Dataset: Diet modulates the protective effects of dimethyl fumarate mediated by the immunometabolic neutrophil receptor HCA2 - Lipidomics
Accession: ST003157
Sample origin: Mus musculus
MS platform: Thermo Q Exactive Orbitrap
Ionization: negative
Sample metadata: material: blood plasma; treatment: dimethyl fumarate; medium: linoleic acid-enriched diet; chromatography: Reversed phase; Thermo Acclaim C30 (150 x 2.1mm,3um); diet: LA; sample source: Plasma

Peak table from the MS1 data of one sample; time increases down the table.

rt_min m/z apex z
0.09 483.798 1.1e5 -
0.09 469.782 9.9e4 -
0.09 674.727 7.7e4 -
0.09 688.743 5.5e4 -
0.09 497.814 4.9e4 -
1.04 469.782 4.3e4 -
1.04 483.798 4.2e4 -
1.22 510.879 6.3e5 -
1.22 578.867 4.7e5 -
1.22 502.848 3.7e5 -
1.22 1222.668 3.0e5 -
1.22 588.896 2.8e5 -
1.22 1597.832 2.5e5 -
1.22 1577.774 2.3e5 -
1.22 442.892 2.2e5 -
1.22 1621.799 2.2e5 -
1.22 1654.901 1.4e5 -
1.24 500.851 5.7e5 -
1.24 1519.820 5.1e5 1
1.24 1475.793 5.0e5 -
1.24 1387.742 4.7e5 -
1.24 526.853 4.7e5 -
1.24 1431.769 4.6e5 1
1.24 568.838 4.5e5 -
1.24 558.809 4.2e5 -
1.24 1563.845 4.1e5 1
1.24 492.819 4.1e5 -
1.24 550.778 3.5e5 -
1.24 488.736 3.2e5 -
1.24 652.800 3.1e5 -
1.24 636.825 2.8e5 -
1.24 1608.874 2.8e5 -
1.24 496.768 2.7e5 -
1.24 1652.902 2.5e5 -
1.24 1256.669 2.1e5 -
1.24 1695.924 2.1e5 1
1.24 1489.725 2.0e5 -
1.24 512.876 2.0e5 -
1.24 1753.879 1.7e5 -
1.24 306.917 1.7e5 -
1.24 600.787 1.5e5 -
1.24 1167.613 1.5e5 -
1.24 1390.745 1.4e5 -
1.24 598.827 1.4e5 -
1.28 498.765 4.7e5 -
1.28 359.118 4.1e5 -
1.28 480.794 2.7e5 -
1.28 374.052 2.4e5 -
1.28 1403.675 1.8e5 -
1.28 411.122 1.6e5 -
1.32 395.096 5.3e5 -
1.32 364.023 3.6e5 -
1.32 397.093 2.0e5 -
1.36 366.020 1.1e5 -
1.40 351.021 8.6e5 -
1.40 1441.800 7.9e5 -
1.40 373.003 7.4e5 -
1.40 414.096 6.0e5 -
1.40 300.975 5.5e5 -
1.40 1530.855 5.5e5 -
1.40 316.041 4.5e5 -
1.40 418.999 4.4e5 -
1.40 281.139 3.7e5 -
1.40 450.118 3.7e5 -
1.40 466.088 3.4e5 -
1.40 428.111 3.3e5 -
1.40 414.987 2.9e5 -
1.40 434.973 2.1e5 -
1.40 315.049 1.1e5 -
1.45 514.284 9.7e5 -
1.45 366.985 5.0e5 -
1.45 361.202 3.7e5 -
1.45 621.121 3.1e5 -
1.45 394.106 2.8e5 -
1.45 269.075 2.7e5 -
1.45 659.071 2.3e5 -
1.45 311.019 1.5e5 -
1.45 283.025 1.5e5 -
1.45 496.273 1.4e5 -
1.45 292.079 9.7e4 -
1.49 279.127 8.6e5 -
1.49 273.073 5.0e5 -
1.49 347.003 4.8e5 -
1.49 283.155 4.7e5 1
1.49 643.105 2.5e5 -
1.49 343.212 1.8e5 -
1.49 681.057 1.4e5 -
1.49 363.217 1.3e5 -
1.49 365.233 9.6e4 -
1.55 439.246 5.9e5 -
1.55 331.191 3.8e5 -
1.55 665.089 2.7e5 -
1.55 345.999 2.2e5 -
1.55 725.024 2.0e5 -
1.55 441.243 1.8e5 -
1.55 731.036 1.7e5 -
1.55 348.998 1.7e5 -
1.55 331.121 1.4e5 -
1.55 753.021 1.4e5 -
1.55 693.084 1.4e5 -
1.55 403.270 1.2e5 -
1.55 715.066 8.4e4 -
1.58 300.005 6.7e5 -
1.58 341.999 5.6e5 1
1.58 498.289 5.5e5 1
1.58 687.072 2.5e5 -
1.58 453.286 2.4e5 -
1.58 709.054 2.3e5 -
1.58 649.120 2.3e5 -
1.58 747.008 1.9e5 -
1.58 556.325 1.8e5 -
1.58 768.996 1.3e5 -
1.58 327.217 1.3e5 -
1.58 309.207 1.2e5 -
1.58 1039.095 1.0e5 -
1.58 1017.115 8.8e4 -
1.58 1001.146 8.7e4 -
1.58 337.202 8.0e4 -
1.62 267.160 7.8e5 1
1.62 497.167 6.2e5 1
1.62 309.040 2.1e5 -
1.62 331.043 2.0e5 -
1.62 658.068 1.9e5 -
1.62 367.020 1.5e5 -
1.62 419.079 1.3e5 -
1.62 719.012 1.1e5 -
1.62 740.995 1.0e5 -
1.62 979.161 8.7e4 -
1.62 315.093 7.9e4 -
1.65 315.041 1.1e6 -
1.65 365.023 4.9e5 -
1.65 405.264 3.4e5 -
1.65 309.171 1.5e5 -
1.65 323.222 1.4e5 -
1.65 353.233 8.2e4 -
1.65 313.202 7.3e4 -
1.68 395.243 3.1e5 -
1.68 431.220 1.9e5 -
1.68 671.102 1.9e5 -
1.68 703.041 1.7e5 -
1.68 438.213 1.2e5 -
1.68 325.202 8.0e4 -
1.68 718.003 7.5e4 -
1.68 433.217 4.9e4 -
1.72 293.176 2.7e5 1
1.72 313.238 2.6e5 1
1.72 311.222 2.0e5 -
1.72 491.337 1.4e5 -
1.72 306.174 1.1e5 -
1.72 696.019 7.4e4 1
1.72 257.176 7.1e4 -
1.72 256.015 6.7e4 -
1.72 343.249 5.2e4 -
1.72 283.137 4.9e4 -
1.75 349.238 2.5e5 1
1.75 269.176 1.0e5 -
1.75 267.114 1.0e5 -
1.75 339.217 7.9e4 -
1.75 437.244 6.1e4 -
1.75 263.165 5.8e4 -
1.75 351.217 5.2e4 -
1.75 486.987 4.5e4 -
1.75 319.191 3.9e4 -
1.78 391.285 1.2e5 1
1.78 552.255 8.0e4 -
1.78 474.239 6.0e4 -
1.78 457.213 5.7e4 -
1.78 387.275 4.9e4 -
1.78 590.162 4.4e4 -
1.78 790.285 4.0e4 -
1.80 424.247 8.8e5 1
1.80 420.218 4.3e5 1
1.80 348.233 1.6e5 -
1.80 281.176 1.5e5 1
1.80 528.294 1.2e5 1
1.80 1026.059 6.1e4 -
1.80 583.256 6.0e4 -
1.83 396.215 9.8e4 -
1.83 325.238 9.7e4 -
1.83 478.198 6.2e4 -
1.83 445.295 5.8e4 -
1.83 329.039 5.4e4 -
1.83 271.191 5.3e4 -
1.83 1011.096 4.4e4 -
1.83 739.988 4.4e4 -
1.86 685.288 4.8e4 -
1.86 1054.056 4.4e4 -
1.88 710.979 1.1e5 1
1.88 343.062 7.3e4 -
1.88 510.283 7.3e4 -
1.90 283.191 1.5e5 1
1.90 680.050 1.0e5 -
1.90 655.443 6.0e4 -
1.90 305.031 4.9e4 -
1.93 375.254 2.6e5 1
1.93 403.065 1.2e5 1
1.93 449.327 1.0e5 -
1.93 339.254 7.1e4 -
1.97 295.191 1.7e5 1
1.97 277.181 1.6e5 1
